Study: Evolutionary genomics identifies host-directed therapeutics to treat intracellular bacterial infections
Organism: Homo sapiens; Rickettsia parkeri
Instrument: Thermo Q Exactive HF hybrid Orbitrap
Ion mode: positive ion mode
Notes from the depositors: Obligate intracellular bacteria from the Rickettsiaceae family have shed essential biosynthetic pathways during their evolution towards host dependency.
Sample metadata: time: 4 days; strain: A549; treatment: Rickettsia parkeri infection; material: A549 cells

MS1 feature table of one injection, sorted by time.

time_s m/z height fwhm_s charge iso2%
311 301.7935 1.6e7 9 - -
311 817.5932 1.1e7 5 - -
312 788.5429 7.7e7 7 1 -
312 1448.0777 1.9e7 3 1 -
312 770.5682 2.8e7 4 1 -
312 690.5066 8.4e7 5 1 10
313 1542.1461 6.0e7 6 1 51
313 816.5896 1.9e7 5 - -
313 690.5428 1.5e8 5 1 -
313 1498.0839 1.5e7 4 1 -
313 730.5737 1.3e7 5 - -
314 740.5224 1.5e8 4 1 13
314 1568.1614 2.1e7 5 1 59
314 784.5848 1.0e9 12 1 14
314 930.6061 1.5e7 4 1 -
314 1524.1107 1.2e7 8 1 -
315 720.5536 1.1e8 4 1 12
315 792.5894 1.7e8 4 1 16
316 716.5226 1.6e8 10 1 11
316 834.6005 5.1e7 11 1 17
316 796.5842 2.5e7 6 1 17
316 1475.1098 1.3e7 8 - -
316 881.5943 1.7e7 5 - -
317 603.5346 1.2e7 5 1 13
317 1550.1387 1.0e7 5 1 -
317 906.6066 6.2e7 6 1 19
317 880.5909 3.2e7 5 - -
317 1474.1044 1.4e7 8 - -
317 1450.1225 1.4e7 5 1 49
317 629.5501 1.3e7 6 1 -
317 695.5684 1.1e7 4 - -
317 889.5801 1.1e7 6 1 -
318 692.5589 4.8e8 4 1 10
318 818.6054 7.2e7 5 1 18
318 766.5378 2.3e8 5 1 14
318 753.6135 2.0e8 4 1 11
318 752.6073 1.3e7 4 - -
319 766.5745 2.5e8 4 1 -
320 746.5696 4.7e8 5 1 12
320 860.6161 2.1e7 5 1 17
320 1504.1421 1.5e7 11 1 -
320 1530.1514 1.4e7 6 1 -
320 776.5452 1.2e7 8 1 -
321 748.5275 2.6e8 4 1 12
322 792.5898 1.3e8 5 1 -
322 1476.1365 2.2e7 8 1 38
322 1466.0872 1.1e7 3 1 37
323 716.5587 4.6e8 5 1 -
323 698.5120 7.7e7 4 1 11
323 814.5589 2.8e7 7 1 15
323 772.5849 2.0e8 9 1 13
323 1502.1516 3.0e7 5 1 -
323 774.5430 4.4e7 5 1 -
323 1434.1266 2.7e7 4 1 -
323 1490.1558 1.1e7 5 1 -
324 1486.1581 2.4e7 6 1 48
324 1552.1682 1.1e7 5 1 65
325 768.5902 7.3e8 5 1 13
325 810.6004 2.2e8 15 1 14
325 742.5379 3.9e7 11 1 11
325 932.6220 1.1e7 9 1 25
326 906.6067 2.9e8 6 1 16
327 742.5745 1.5e8 15 1 -
327 629.5504 6.2e7 6 1 13
327 889.5801 5.8e7 5 1 -
328 750.5427 2.2e7 5 - -
328 891.5867 1.0e7 5 - -
328 794.6056 3.8e8 5 1 14
329 1512.1735 2.5e7 4 1 51
329 718.5747 2.1e9 5 1 12
329 1436.1414 9.2e7 3 1 48
330 1462.1579 3.3e7 5 1 45
330 1502.1527 3.2e7 3 1 -
330 820.6211 1.9e7 5 1 11
331 674.5120 5.5e7 5 1 11
331 1442.0944 3.4e7 3 1 46
331 706.5739 1.7e7 4 1 12
331 731.6062 1.0e8 4 1 13
331 834.6004 4.6e7 4 1 -
331 798.5999 2.4e7 8 1 16
331 1528.1682 2.0e7 5 1 -
332 724.5276 6.9e8 5 - -
332 744.5898 5.5e8 10 1 12
332 726.5340 8.1e7 5 1 3
332 1508.1028 1.7e7 3 1 -
332 1452.1379 2.5e7 3 1 39
332 1448.0470 4.9e7 4 1 50
333 725.5308 3.2e8 5 - -
333 1478.1519 4.1e7 4 1 42
333 836.6155 3.2e7 6 1 18
333 1518.1462 2.2e7 3 1 -
333 704.5589 1.1e7 4 - -
333 1458.0889 6.8e7 3 1 52
333 814.5587 1.4e7 6 1 -
333 1474.0622 1.1e7 3 1 48
334 1468.1292 8.8e7 4 1 47
334 1544.1609 1.8e7 4 1 -
335 734.5693 1.7e9 5 1 12
335 1504.1680 2.1e7 3 1 49
335 882.6063 1.3e7 5 1 17
335 750.5431 1.4e8 4 1 13
335 770.6049 8.0e7 5 1 11
335 1484.1048 4.0e7 3 1 45
335 1494.1465 1.2e8 3 1 43
335 756.5902 1.5e7 4 1 -
335 730.5748 1.4e7 4 1 -
335 920.6220 1.0e7 4 1 20
336 1570.1788 1.3e7 3 1 -
336 1510.1206 2.7e7 3 1 42
336 301.7937 1.7e7 7 - -
337 706.5741 1.3e7 5 1 -
337 760.5851 4.0e9 6 1 13
337 760.2011 1.1e7 7 1 -
339 1520.1624 3.8e8 6 1 46
339 1550.1327 2.6e7 5 1 52
340 790.5587 1.0e8 12 1 -
341 1546.1779 1.5e8 5 1 54
342 301.7901 1.7e7 3 - -
342 700.5276 3.0e7 8 1 -
343 810.6003 1.3e8 4 1 -
343 786.6007 3.1e9 7 1 14
343 1572.1933 1.5e8 5 1 51
343 732.5899 3.8e7 5 1 9
343 792.5548 3.4e7 5 1 17
343 1578.1512 1.2e7 5 1 -
343 712.5269 1.2e7 4 1 -
343 1528.1314 1.1e7 5 1 -
344 742.5382 4.3e7 5 1 17
344 836.6159 4.0e7 7 1 16
345 1530.1861 1.3e7 7 1 50
345 744.5901 8.5e7 5 1 12
345 538.5194 4.9e7 4 1 9
345 520.5089 2.8e7 4 1 10
346 772.6139 1.7e7 7 - -
346 862.6319 1.2e7 8 1 -
346 1556.1991 1.9e7 7 1 43
346 1536.1310 1.7e7 5 1 54
347 750.5436 1.1e8 5 1 -
347 748.5852 7.4e7 5 1 11
347 818.6069 2.5e7 4 1 -
347 908.6217 2.0e7 5 1 17
347 776.5593 1.9e7 8 - -
347 692.5221 1.7e7 4 1 14
348 1554.1694 1.4e7 6 - -
348 758.6053 2.5e7 9 1 -
348 768.5906 1.5e8 4 1 -
349 816.5748 2.0e7 9 1 -
350 812.6162 4.4e8 7 1 15
350 794.6054 8.0e7 6 1 -
350 726.5433 5.9e7 6 1 14
350 1504.1401 2.6e7 4 1 44
350 577.5191 1.4e7 4 - -
350 718.5386 4.1e8 4 1 11
350 1436.0639 2.1e7 3 1 41
350 1530.1564 1.6e7 4 1 -
350 798.5963 1.5e7 4 1 -
351 774.6006 1.5e8 12 - -
351 738.5434 1.6e7 5 1 17
352 1554.1470 1.7e7 4 1 64
352 718.5744 3.9e8 5 1 -
352 1486.0849 3.9e7 4 1 44
353 820.6213 4.3e7 5 1 -
353 768.5541 7.5e8 5 1 13
354 1536.1001 5.6e7 4 1 47
354 627.5349 1.1e7 5 1 15
354 934.6380 1.3e7 6 - -
355 770.6055 3.8e8 10 1 -
355 1512.1030 4.0e7 4 1 38
355 822.6358 2.5e7 6 - -
355 744.5542 2.5e8 7 1 12
355 798.6280 2.5e7 6 - -
356 1488.1470 2.7e7 3 1 -
356 794.5687 1.6e7 7 1 -
357 744.5899 7.6e8 5 1 -
357 796.6210 1.7e8 7 1 -
357 1514.1832 1.6e7 6 1 -
357 1540.2008 1.2e7 8 1 -
357 1464.1739 4.4e7 4 1 -
357 836.6164 1.9e7 5 1 -
357 823.6399 1.2e7 7 1 -
358 720.5904 1.3e9 5 1 11
358 1440.1743 3.4e7 4 1 49
358 537.5356 1.5e7 6 1 16
358 794.6059 1.1e8 5 1 -
358 775.6040 7.3e7 12 1 -
358 1490.1903 3.2e7 4 1 -
359 1466.1886 6.0e7 5 1 40
359 1532.2000 1.2e7 8 1 -
359 842.5896 1.1e7 5 1 -
360 777.5616 3.5e7 5 - -
361 776.5584 6.5e7 5 - -
361 1558.2145 1.4e7 7 1 49
361 726.5436 2.7e8 5 1 -
361 800.6162 7.0e7 10 1 -
361 1516.2040 2.0e7 10 1 -
362 746.6061 2.4e9 7 1 13
362 663.4538 9.5e7 5 1 12
362 750.5586 5.0e7 5 1 -
362 1472.1434 3.8e7 4 1 51
362 680.4806 8.7e7 5 1 12
362 764.5745 5.1e7 5 1 17
362 1409.0535 1.4e7 4 1 42
362 1490.1586 1.2e7 4 - -
363 1492.2050 1.3e8 5 1 45
363 756.5537 1.4e7 5 1 -
364 1498.1575 1.9e7 5 1 54
364 746.5260 1.3e7 2 - -
364 1518.2199 5.8e7 6 1 50
364 785.6243 1.1e7 6 - -
365 1542.2205 1.7e7 5 1 -
366 796.6213 2.4e8 5 1 -
366 784.6208 2.0e7 6 - -
366 732.5904 1.2e7 5 1 -
366 778.5736 1.6e7 6 - -
366 1568.2357 1.2e7 4 1 58
367 772.6214 1.1e9 7 1 12
367 822.6369 6.2e7 5 1 16
367 1544.2339 3.2e7 5 1 44
368 1474.1588 1.7e7 5 1 44
368 782.6055 1.3e7 4 1 -
369 794.5691 1.7e7 5 1 -
369 826.6318 1.7e7 7 1 15
369 759.6081 1.2e7 5 - -
369 848.6527 1.1e7 5 1 19
370 702.5435 3.6e8 5 1 12
370 1404.0797 1.6e7 5 1 47
370 812.6163 2.9e8 5 1 -
370 734.6058 4.6e7 5 1 14
370 732.5543 2.5e7 6 1 -
371 798.6365 1.1e8 6 1 12
371 838.6320 8.2e7 7 1 14
371 1454.0945 2.6e7 5 1 49
371 864.6477 1.9e7 10 1 22
372 752.5592 3.5e8 5 1 14
372 785.6540 7.1e7 5 1 15
372 1504.1086 1.8e7 4 1 47
372 1514.1516 1.8e7 5 1 -
372 759.6388 4.5e7 5 1 -
374 762.6009 6.1e8 4 1 12
374 770.5692 3.8e7 12 1 17
374 778.5744 1.9e7 5 1 -
374 820.6213 1.5e7 5 1 -
374 1524.1875 1.4e7 7 1 49
374 728.5592 1.1e8 7 1 12
374 784.6208 1.7e7 5 - -
374 1540.1666 1.7e7 4 1 -
375 1550.2104 3.9e7 3 1 44
375 1560.2314 1.2e7 5 1 51
375 758.6059 3.9e7 6 1 -
375 1516.1656 1.5e7 10 1 -
375 705.5589 1.2e7 10 1 -
376 818.5910 1.3e7 13 - -
377 811.6690 1.5e8 6 1 14
377 1576.2257 1.5e8 5 1 51
377 301.7970 1.1e7 3 - -
378 788.6168 2.9e9 7 1 14
378 1542.1788 1.1e7 8 1 49
379 301.7876 1.1e7 2 - -
381 1558.1784 2.9e7 4 1 53
381 844.6069 2.2e7 11 1 17
382 740.5592 1.8e7 5 1 -
382 770.5700 2.9e8 5 1 13
382 796.5847 1.9e7 6 1 -
382 1584.1946 1.2e7 4 1 49
382 1540.1316 1.7e7 3 1 -
383 584.5252 4.0e7 3 1 8
383 760.6216 7.8e7 5 1 12
384 814.6322 6.1e8 9 1 15
384 798.6372 2.4e8 5 1 13
384 524.5405 2.7e7 4 1 6
385 772.6217 7.3e7 5 1 13
385 720.5544 2.8e7 5 1 10
385 804.5912 1.1e7 5 1 18
385 825.6559 3.5e7 7 - -
385 776.6165 2.3e7 6 1 -
385 660.5565 1.7e7 7 1 13
387 824.6524 6.9e7 7 - -
387 778.5750 4.5e7 5 1 -
387 566.5511 1.3e7 5 1 10
388 811.6693 1.8e8 6 1 15
388 796.6218 1.8e8 5 1 -
388 822.6365 3.4e7 12 1 -
388 786.6378 2.9e7 10 1 -
389 840.6478 1.2e8 9 1 17
389 785.6542 3.5e7 5 - -
390 1500.1368 1.4e7 5 1 47
390 746.5702 5.9e8 6 1 12
390 754.5746 9.1e7 6 1 -
390 610.5408 5.6e7 9 1 10
390 1492.1314 4.8e7 4 1 48
391 799.6703 1.3e8 4 1 15
391 605.5504 1.7e7 6 1 -
391 803.6349 2.0e7 12 1 -
392 773.6550 1.4e7 2 1 14
392 746.6052 7.5e7 5 1 -
392 848.6529 1.4e7 7 1 -
392 831.6955 1.3e7 4 1 -
393 867.6668 1.5e7 12 1 8
394 798.6373 2.0e8 5 1 -
394 636.5566 1.6e7 11 1 16
394 866.6635 2.6e7 13 - -
394 822.6000 1.2e7 6 1 -
395 1265.8459 1.2e7 5 - -
396 772.6217 6.5e8 5 1 -
396 1544.2369 1.6e7 4 1 87
396 802.6320 4.0e7 13 - -
397 1520.2366 2.2e7 4 1 74
398 1496.2366 1.5e7 3 1 40
399 748.6220 6.0e8 5 1 12
399 828.6478 1.8e7 8 - -
399 799.6709 1.6e7 4 - -
400 803.6651 2.2e7 5 1 16
400 1523.2544 1.5e7 5 1 17
401 754.5748 1.7e8 5 1 13
401 780.5902 2.5e7 12 1 -
401 565.5669 5.2e7 5 1 9
401 666.6875 2.0e7 5 1 13
401 652.6718 1.9e7 5 1 -
401 1528.2057 1.2e7 5 1 56
402 774.6373 7.7e8 7 1 14
403 1548.2676 1.9e7 5 1 51
404 796.6191 1.9e7 6 1 -
405 892.6794 1.4e7 7 1 20
405 825.6528 1.4e7 7 - -
406 627.5352 1.6e7 4 1 12
406 644.5617 5.2e7 4 1 11
406 824.6530 2.9e7 7 - -
406 829.6813 2.6e7 5 1 18
406 850.6688 1.8e7 6 1 -
406 649.5168 1.0e7 3 1 14
407 670.5772 1.3e7 4 1 15
408 800.6531 1.9e8 6 1 14
409 835.6666 1.5e7 8 1 -
409 730.5750 1.1e8 6 1 -
409 798.6012 1.6e7 6 1 -
411 1543.2523 1.6e7 5 1 56
411 813.6850 1.4e9 6 1 15
414 787.6696 3.5e8 6 1 14
414 790.6324 3.1e7 6 1 14
414 636.5567 1.3e7 5 1 -
416 816.6481 1.9e8 7 1 15
416 839.7006 5.1e7 6 1 15
416 756.5905 2.9e7 6 1 -
416 846.6221 2.0e7 6 1 13
416 824.6530 1.9e7 6 1 -
416 872.6380 1.6e7 7 1 18
416 732.5858 1.3e7 12 1 11
416 829.6796 1.3e7 6 1 -
416 548.5042 8.7e7 4 1 8
419 842.6636 1.6e8 7 1 16
421 788.6522 1.2e7 6 1 14
421 646.5771 1.9e7 4 1 14
421 586.5410 1.1e7 4 1 9
422 868.6793 6.1e7 9 - -
422 870.6855 1.1e7 9 1 -
423 612.5566 1.4e8 5 1 9
423 577.5190 1.2e7 5 1 -
423 617.5118 4.2e7 5 1 10
424 826.6709 4.7e7 13 1 14
424 869.6826 3.5e7 9 - -
424 667.5274 2.6e7 5 1 10
424 662.5722 1.4e8 4 1 11
425 339.2893 2.2e7 6 1 -
425 638.5723 1.4e8 6 1 11
425 815.7003 9.0e7 6 1 15
425 643.5275 2.4e7 8 1 -
427 789.6855 3.2e7 6 1 -
428 810.6823 3.3e7 6 1 15
430 782.6064 2.1e7 6 1 14
430 774.6012 1.1e7 9 1 14
430 784.6667 1.4e7 5 1 15
430 894.6949 1.2e7 9 1 -
431 827.7018 4.8e7 4 1 16
432 801.6864 1.5e8 5 1 15
432 800.6166 1.7e7 9 1 13
433 646.6136 2.6e7 5 1 12
434 800.6538 3.6e7 7 - -
434 826.6699 2.4e7 8 1 -
438 776.6534 3.2e7 6 1 13
440 831.6954 5.9e7 5 1 16
440 814.6771 1.4e7 6 - -
440 802.6688 1.4e8 6 1 14
441 828.6835 3.4e7 7 1 14
443 646.6137 1.2e7 6 1 12
443 593.5984 1.2e7 6 1 -
444 664.5880 2.5e7 6 1 10
444 669.5433 1.3e7 6 1 10
445 822.6739 1.5e7 7 1 15
449 758.6061 1.8e7 7 - -
450 841.7157 1.2e8 6 1 16
453 815.7004 1.2e9 6 1 15
453 844.6789 8.0e7 8 1 16
453 874.6541 1.1e7 7 1 19
454 870.6947 1.7e8 6 1 16
454 837.6818 3.4e7 7 1 -
455 664.5878 1.2e8 5 1 12
456 896.7103 4.8e7 6 1 18
456 669.5430 1.6e7 3 1 12
457 581.5505 2.6e7 5 1 10
457 598.5771 1.4e7 4 1 9
